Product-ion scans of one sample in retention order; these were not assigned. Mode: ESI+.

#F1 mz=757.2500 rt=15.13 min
251.1032	25
325.3108	19
330.0676	27
437.3842	31
469.3508	17
476.9812	18
512.4649	22
513.3411	27
521.0540	17
546.2028	28
564.2723	19
596.2608	55
604.3472	31
614.6970	18
625.4192	37
637.3060	32
641.3420	31
673.1719	37
677.7658	19
681.7399	27
694.1412	17
696.5816	43
697.6917	88
698.9684	87
700.0149	38
709.0712	26
712.1741	18
713.2364	24
718.5311	45
720.8187	100
724.6316	21
727.7582	32
738.5491	42
739.6865	85
740.3251	64
748.1052	30

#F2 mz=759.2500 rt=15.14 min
181.1854	17
367.2919	21
375.1220	18
385.1767	24
386.0228	14
469.2806	59
489.0470	19
504.0187	24
534.3906	20
564.2172	22
575.4042	40
586.8621	15
601.7325	16
602.6833	51
612.9979	24
629.2693	15
645.2181	21
649.2020	14
652.0560	46
654.9499	14
671.4420	21
674.2383	38
675.0513	20
678.0735	24
684.4656	40
685.3873	14
696.6627	24
699.2601	100
700.1091	20
701.3701	52
722.9419	26
732.6019	23
734.1375	23
740.7274	40
741.4877	56
742.7999	60

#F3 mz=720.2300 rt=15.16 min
223.1457	3
281.9940	2
282.9942	3
284.2222	2
297.1422	2
298.1686	4
299.0374	3
301.1489	2
355.1353	3
356.1387	2
357.0475	6
357.9129	5
359.0573	6
371.1181	4
372.1666	4
373.0897	9
374.1113	5
375.0776	8
429.0276	8
430.2470	10
431.0467	25
432.0588	19
433.0941	27
445.1859	3
446.1044	3
447.1622	21
448.0576	13
449.1873	19
521.2006	3
523.2004	3
655.0172	14
669.3027	9
670.3540	19
671.1613	100
683.9281	4
685.1480	46

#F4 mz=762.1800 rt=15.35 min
147.0655	12
149.0447	33
167.0554	3
184.0727	2
207.0312	1
221.0842	14
225.0410	2
239.0945	3
281.0510	4
285.0065	1
299.0606	2
341.0171	2
343.0880	2
355.0674	2
400.9845	12
415.0338	3
418.9940	3
460.9508	21
475.0031	1
534.9698	100
549.0239	5
592.9568	1
608.9811	2
623.0410	3

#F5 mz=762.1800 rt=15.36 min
623.1331	7
639.1071	6
653.7337	1
655.0665	40
697.1041	4
711.1078	13
726.1505	3
727.1025	17
727.7077	1
729.2264	1
743.2809	3
744.3429	24
745.1593	100
746.1243	3

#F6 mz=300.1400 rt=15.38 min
109.0955	3
123.1079	6
135.1172	3
139.0329	2
144.1736	3
155.0881	2
168.1368	7
169.0295	10
172.1508	4
182.0977	4
194.0064	3
199.0314	4
212.2647	8
215.0655	8
218.0869	3
222.9554	3
225.2673	3
240.1025	17
241.0226	9
244.1784	4
249.1409	2
254.2560	17
255.0926	3
258.1998	17
264.1907	10
265.2702	8
273.0520	2
281.0850	7
282.2045	21
283.2543	100

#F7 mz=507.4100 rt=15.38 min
90.0304	11
90.0406	11
95.0853	13
104.9945	11
105.0332	15
132.9271	9
153.8413	9
171.1304	10
173.9508	23
209.8092	12
214.9870	13
225.0066	27
238.9849	30
240.9356	24
243.0162	41
250.7301	13
253.0359	23
257.7812	14
264.9619	21
271.0462	15
282.9735	42
343.0139	17
344.0149	13
389.3534	12
460.9366	13
476.0714	11
488.9489	100
489.9507	21

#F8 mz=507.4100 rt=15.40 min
225.0588	13
253.0143	26
271.1869	11
281.1623	7
283.0816	12
307.2324	9
319.0907	11
321.2493	8
341.1469	7
343.1532	9
361.2522	14
377.4039	12
389.9000	10
391.0650	9
393.2710	9
395.2384	41
419.2309	17
422.0354	15
422.9169	20
425.2555	8
429.3149	9
433.2133	13
445.2004	8
447.2896	72
448.3017	54
449.1932	32
449.8833	9
461.5104	10
463.1357	18
471.7091	29
477.5332	14
480.1557	8
489.4236	100
490.2513	20
495.5518	12
498.7657	15

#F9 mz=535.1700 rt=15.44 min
123.0989	7
213.1993	8
219.0990	8
253.1996	5
285.1369	6
295.2686	6
307.1068	5
321.3266	7
326.8866	8
343.1238	9
357.3636	6
365.0998	7
399.1176	5
407.1720	9
415.2036	11
417.1646	6
419.2368	10
421.3177	6
430.8413	6
447.3654	12
450.1339	10
450.8859	7
459.4816	11
463.4769	5
471.9444	9
475.0965	35
476.5727	16
477.3008	24
478.3617	6
491.0358	14
499.2787	19
500.2768	11
516.5843	34
517.2936	100
518.1897	36
526.8183	25

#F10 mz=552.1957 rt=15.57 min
171.2065	6
221.2821	7
230.0704	7
239.2177	10
251.2245	8
282.3101	8
323.2421	6
324.1606	14
343.3369	6
371.1387	6
393.2837	7
418.3246	11
419.3815	9
420.3048	8
433.7882	6
440.2446	8
446.8025	6
464.4973	9
467.1222	25
468.1371	8
469.4772	6
470.3688	42
489.2354	17
492.0586	30
492.8289	11
494.3925	18
495.3460	33
496.3222	100
508.4134	10
516.3098	10
525.9469	6
528.4318	8
533.4106	20
534.3836	42
535.3630	100
543.5547	9

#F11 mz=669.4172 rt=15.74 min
195.1533	5
237.0468	5
269.3358	8
295.2239	13
367.0366	5
369.2345	9
381.2572	10
383.1830	5
397.1972	7
407.0887	6
451.3026	8
469.2740	12
471.4859	9
476.5127	6
477.4513	6
487.2693	6
495.4185	5
499.0245	6
509.3806	6
515.3439	6
541.1301	6
551.3081	9
553.3096	7
569.4918	6
583.8419	8
588.2172	7
593.3854	6
606.4539	9
609.3085	27
611.2921	100
613.3836	7
621.3663	11
625.3419	18
633.4824	11
651.4347	13
652.5909	10

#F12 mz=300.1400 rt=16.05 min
106.0925	1
121.0882	1
123.0874	2
142.0426	1
149.9268	1
156.0936	1
168.0785	1
169.1577	1
171.0484	1
183.1938	1
194.1842	1
200.1010	1
212.2133	1
215.0192	1
223.1028	1
225.2211	1
226.0567	1
232.1726	1
239.8404	5
240.9646	6
242.1380	2
249.2609	1
253.0859	1
254.1848	4
258.2000	1
259.1125	2
264.2168	4
268.2123	1
269.3255	1
272.7546	1
276.9228	1
281.2931	2
282.1497	17
283.2706	27
300.1441	100

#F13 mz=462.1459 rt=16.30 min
132.0031	4
138.9507	4
147.0651	8
149.0448	18
150.0433	6
205.0549	4
228.0069	3
276.8244	4
324.9898	5
341.0182	35
341.6821	4
342.0182	100
359.0287	20
360.0292	58
364.1094	3
364.1357	3
366.3388	4
430.0900	26

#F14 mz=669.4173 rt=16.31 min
279.7067	1
325.1178	2
327.1540	1
341.0261	1
343.0504	2
351.3214	1
407.0659	3
411.1600	1
419.1960	2
427.4802	3
439.1514	3
455.3141	6
469.1627	6
497.7718	2
539.1917	2
553.6223	3
565.2297	2
570.0249	1
571.5515	2
580.2218	4
584.0143	6
585.1266	3
587.0670	2
593.5856	3
595.4646	1
609.5287	2
611.3760	100
612.2836	6
613.3882	3
624.2570	3
625.3256	1
634.5834	2
644.0799	1
651.4933	3
660.6247	4
667.3358	3

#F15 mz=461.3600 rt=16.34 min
97.1091	2
99.0403	42
141.0775	80
149.0638	7
155.0948	72
255.2020	1
287.0588	3
289.1307	100
303.1033	96
307.1629	40
321.2176	31
401.0902	1
403.2849	2
415.6535	3
443.4486	3
444.1917	2
445.2333	9
452.9847	1

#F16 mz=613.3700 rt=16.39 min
443.1785	2
444.1807	8
445.1834	11
499.2411	6
500.2430	48
501.2464	100
556.3067	5
557.3085	28
613.3716	3

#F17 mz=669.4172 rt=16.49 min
215.1842	7
236.9377	7
307.2423	6
311.3185	8
339.1770	7
356.1320	7
405.2733	6
415.1783	9
430.1625	6
439.1983	9
453.3402	9
481.2234	7
497.2838	6
539.3455	12
547.2962	7
548.4289	5
549.3788	6
565.4689	7
571.5984	6
573.1327	7
575.6160	8
581.4015	6
584.1288	13
587.7382	6
591.8545	9
595.3523	5
609.2504	21
611.4354	70
615.8657	5
619.2530	8
620.2014	100
625.3818	7
636.4697	6
637.7963	7
650.7255	9
651.5106	25

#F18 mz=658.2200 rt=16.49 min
163.0606	7
164.0600	1
165.0571	2
181.0712	1
237.0796	100
238.0802	34
239.0764	43
281.0513	1
283.0485	1
311.0982	6
312.0992	3
313.0957	5

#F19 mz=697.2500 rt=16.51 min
188.9961	14
252.1033	27
254.9899	18
265.1650	14
277.1626	27
287.2267	29
295.0560	14
311.2985	34
387.3777	19
393.2896	20
424.2701	26
453.3157	17
467.5493	31
475.4615	25
481.2589	29
493.0262	15
495.4445	20
509.5952	41
546.5026	15
554.7054	17
565.2635	26
593.2921	82
597.2458	16
608.3951	29
612.0933	35
612.9723	14
621.9837	25
623.2798	24
637.1595	100
639.4187	53
640.2066	14
651.4405	16
653.5041	27
659.5651	20
679.3932	74
680.5009	79

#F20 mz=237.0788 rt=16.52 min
56.0449	2
89.0948	6
104.0568	48
108.9363	7
118.0626	2
127.0289	5
137.0708	3
139.1621	7
151.1013	2
161.0916	5
162.1718	5
166.1451	4
171.1185	7
177.1413	23
191.2146	13
193.2344	5
195.1685	12
201.0230	18
207.0107	4
208.0886	3
209.0972	2
218.1359	11
219.1728	100

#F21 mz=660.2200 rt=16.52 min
163.0605	8
164.0591	2
165.0568	4
181.0716	1
237.0794	87
238.0800	48
239.0760	100
240.0771	23
241.0723	13
283.0493	2
311.0974	3
312.0985	3
313.0956	7
314.0961	3
315.0928	1

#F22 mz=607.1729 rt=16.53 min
133.0500	2
147.0657	4
149.0449	17
163.0605	100
167.0557	2
181.0711	15
207.0323	7
209.0120	2
221.0845	10
223.0275	4
225.0430	17
237.0795	56
239.0951	3
241.0378	4
281.0513	33
285.0098	1
297.0459	4
299.0616	18
311.0981	23
326.9659	1
341.0177	6
344.9776	1
355.0699	5
359.0287	4
385.1170	4
415.0368	3

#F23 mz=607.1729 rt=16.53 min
133.0157	7
149.0366	5
163.0486	78
181.0397	4
207.0368	4
223.0414	2
237.0622	100
281.0146	4
311.0809	77
311.7212	2
355.0328	3
385.0874	77
429.1398	3
503.0720	2
551.2505	2

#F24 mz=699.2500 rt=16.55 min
222.0024	11
223.0443	18
289.3332	11
308.7375	11
357.1040	12
379.4232	14
383.2553	31
439.2989	88
453.5116	33
467.4131	11
493.1641	38
497.3547	30
519.9628	22
539.2795	37
540.5444	15
546.0902	28
579.2571	32
581.0678	29
582.4594	20
593.3762	7
614.0302	17
617.1533	76
625.5247	24
635.4755	26
639.2059	35
640.7881	100
641.4020	76
655.0548	27
656.8370	44
663.1566	26
664.2691	29
669.6862	66
671.5133	19
680.4409	45
681.2091	89

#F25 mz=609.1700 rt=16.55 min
133.0497	4
147.0660	4
149.0448	20
150.0444	2
151.0419	3
163.0605	100
164.0596	13
165.0569	22
181.0709	17
182.0705	3
183.0663	2
207.0320	5
209.0284	3
221.0851	6
223.0276	3
223.0818	3
225.0427	12
226.0438	2
227.0399	6
237.0794	45
238.0799	12
239.0761	18
241.0368	3
281.0511	19
282.0518	7
283.0485	16
299.0621	9
300.0620	3
301.0597	8
311.0978	14
312.1003	4
313.0964	9
341.0157	2
343.0166	3
357.0677	2
417.0363	3

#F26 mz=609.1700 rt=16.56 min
133.0387	6
133.9829	2
135.1046	2
149.0488	3
150.1144	2
151.0800	3
163.0983	100
164.0446	23
165.1486	29
181.0992	4
183.1082	2
207.1477	2
209.0992	1
223.1532	2
225.0670	3
237.1088	96
238.0903	34
239.1041	49
281.1422	3
282.1924	2
283.0756	3
296.2269	2
311.1274	60
312.1606	28
313.1549	55
355.0795	1
357.1965	3
385.1335	49
386.1855	29
387.1288	78
429.3282	2
431.1497	5
505.1428	5
551.4580	2
591.6621	2
592.4734	2

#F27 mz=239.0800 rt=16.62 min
109.1098	15
113.0936	5
133.0957	19
137.0355	7
149.1544	4
152.9507	7
155.0964	3
163.1844	3
164.0110	5
165.0503	6
167.1044	3
175.1960	6
175.8612	4
177.1788	21
181.1643	20
195.0704	6
207.9189	4
209.2444	7
211.2007	3
221.0753	100

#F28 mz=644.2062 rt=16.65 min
207.0915	3
223.1187	2
237.0605	100
298.9963	1
311.0794	17
354.9860	2
371.0597	10
373.0483	2
385.0632	6
445.0979	1
459.1750	1
612.1123	1
627.4174	2

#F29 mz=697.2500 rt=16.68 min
181.0454	11
207.0501	12
252.8026	11
357.2739	11
360.2202	15
369.6905	23
371.2195	11
377.2533	25
391.3141	11
397.3082	20
423.3585	17
431.1354	11
437.4884	14
451.2516	12
505.2399	19
521.4626	16
527.5316	19
530.7192	40
535.1329	18
547.1687	13
559.1747	17
567.3076	38
574.0153	11
581.4153	21
606.0262	11
609.4500	11
612.2877	12
621.1249	26
625.2646	19
637.3502	76
639.2365	22
645.2869	17
655.9126	13
678.6372	47
679.5823	100
680.4698	27

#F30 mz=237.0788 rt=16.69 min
70.9381	3
72.9715	3
88.9651	5
104.0217	53
113.0436	1
123.0941	7
127.0879	7
130.1696	4
137.0046	1
149.1133	10
151.1030	3
152.1774	5
159.1308	10
160.0724	6
163.1731	5
179.0916	22
187.1252	2
191.1959	9
192.9717	4
195.2496	9
195.9615	2
201.2000	12
209.0873	2
219.2544	100

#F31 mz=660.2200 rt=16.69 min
114.1222	1
163.0602	9
164.0623	2
165.0573	4
166.0519	2
169.2073	1
210.1930	2
237.0793	91
238.0797	54
239.0757	100
240.0768	19
241.0715	11
301.0548	2
302.3156	1
312.0944	2
313.0949	8
313.6821	1
315.0916	2
402.9319	1
432.8110	2
548.7947	2
591.7409	1
591.8176	1

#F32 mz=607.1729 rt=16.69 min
133.0496	2
147.0653	4
149.0447	17
163.0603	100
167.0553	2
181.0710	16
207.0316	7
221.0843	9
223.0274	4
225.0428	17
237.0792	57
239.0949	2
241.0372	4
281.0508	30
297.0453	3
299.0614	18
311.0978	21
341.0179	6
344.9783	1
355.0707	3
359.0292	4
385.1167	3
415.0355	2
495.2709	2

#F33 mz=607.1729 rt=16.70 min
133.0567	7
149.0663	5
163.0255	79
181.0329	4
207.0723	5
223.0321	2
237.0157	100
281.0039	3
295.1729	2
311.1073	75
355.1540	2
385.0671	75
429.0406	3
503.0861	3
547.2463	3
548.6529	1
549.3862	1
551.3743	8
571.0734	1
588.6653	2
589.5123	1

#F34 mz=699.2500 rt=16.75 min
291.1075	1
311.2994	6
337.3629	2
339.2253	2
369.6588	2
425.2150	2
451.4269	2
454.4663	2
467.5158	1
469.3601	3
470.3020	2
481.2618	1
485.4192	2
516.5734	4
525.2043	1
571.0652	4
581.7495	2
585.2671	1
611.2524	1
614.0339	4
615.1757	2
617.1784	2
625.1309	4
636.3486	2
636.9880	1
639.4261	3
640.4579	100
641.2624	6
642.2239	3
655.3221	1
665.4678	1
680.4863	4
681.5116	6
682.5257	7
687.9725	4
691.5697	2

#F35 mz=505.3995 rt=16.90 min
125.0800	3
211.0074	5
229.2389	3
233.0909	6
241.1078	4
266.3113	6
283.2511	5
329.3243	3
345.1951	4
347.3497	5
353.2031	3
379.1125	5
384.8824	10
405.3009	4
411.4919	5
416.3501	5
417.7014	11
420.0262	11
421.1057	6
423.2232	15
431.1469	13
443.2546	10
445.1175	28
446.4440	12
447.2733	17
448.1324	4
459.4399	7
466.7358	4
469.3624	7
470.2202	4
471.2563	5
486.8048	16
487.4279	63
488.2805	29
496.9960	45
505.4066	100

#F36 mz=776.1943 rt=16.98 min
147.0661	9
149.0450	29
163.0606	59
181.0711	5
184.0748	4
207.0315	10
221.0845	26
223.0636	26
225.0425	15
237.0789	10
239.0940	5
266.9990	14
281.0513	61
285.0098	25
297.0460	11
299.0614	31
326.9634	9
341.0180	31
344.9776	11
355.0699	100
357.0091	4
359.0284	21
371.0654	55
400.9843	58
415.0367	91
418.9957	16
429.0865	4
431.0303	6
445.0834	55
460.9507	18
475.0091	4
489.0535	17
519.1027	79
534.9707	33
549.0283	3
593.1274	6

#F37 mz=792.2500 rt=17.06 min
91.9619	4
134.8639	4
135.8927	4
149.0445	4
184.0734	100
216.2661	4
218.9923	4
231.9195	4
237.0795	15
246.7453	4
281.0527	5
285.0121	5
329.8587	4
341.0217	6
343.0166	5
355.0677	14
356.0698	5
357.0688	8
366.2022	5
374.6542	4
417.0203	5
543.2380	4
701.7540	4
758.5793	4

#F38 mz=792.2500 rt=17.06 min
184.1022	2
267.0049	1
281.0143	8
282.0046	2
283.0505	3
297.1072	2
299.0618	2
300.1260	1
341.0405	2
355.0512	6
356.1133	4
357.0660	6
371.0945	6
372.1006	4
373.1209	7
429.1335	9
430.0742	7
431.0732	13
445.1583	5
446.0911	3
447.0871	9
503.0695	15
504.1030	14
505.1135	36
519.1453	3
520.1490	3
521.1024	8
726.6689	2
727.2960	3
740.7982	2
741.5051	3
743.0291	100
757.1591	29
759.6982	1

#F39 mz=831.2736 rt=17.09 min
184.1015	24
311.2975	18
323.2899	27
385.1969	14
403.2674	15
423.2873	16
438.5311	24
467.3571	38
468.9835	24
475.3455	21
502.3705	17
569.3909	16
586.3109	63
603.3613	16
628.5554	24
629.7645	19
644.5127	42
657.6630	31
669.2385	16
688.6376	23
689.5318	25
691.5126	29
711.6351	100
715.2161	25
743.4662	16
746.1487	29
757.9739	17
768.9668	22
769.7703	23
771.4913	35
772.6526	23
785.1163	19
793.2451	33
794.9300	27
813.2967	65
813.9673	45

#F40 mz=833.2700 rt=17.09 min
253.1972	13
256.0942	36
281.2947	16
282.0630	26
287.3600	17
322.0609	38
355.1000	56
356.0897	15
387.1104	16
389.0991	25
497.3403	18
546.4442	16
569.0735	32
576.5077	28
598.3381	33
600.3171	17
610.9673	25
623.4599	31
642.6652	14
673.4178	39
689.2842	19
703.5021	32
705.5167	30
738.7120	13
745.5095	66
748.6646	20
760.7361	23
771.9172	41
773.6420	30
775.3746	39
777.7641	64
797.2087	23
799.0708	25
803.8467	54
815.7903	93
816.9254	100

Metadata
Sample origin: Homo sapiens
Mass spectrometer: LTQ Velos ETD
Method: LC-MS/MS lipidomics, positive mode
Material: cerebrospinal fluid
Clinical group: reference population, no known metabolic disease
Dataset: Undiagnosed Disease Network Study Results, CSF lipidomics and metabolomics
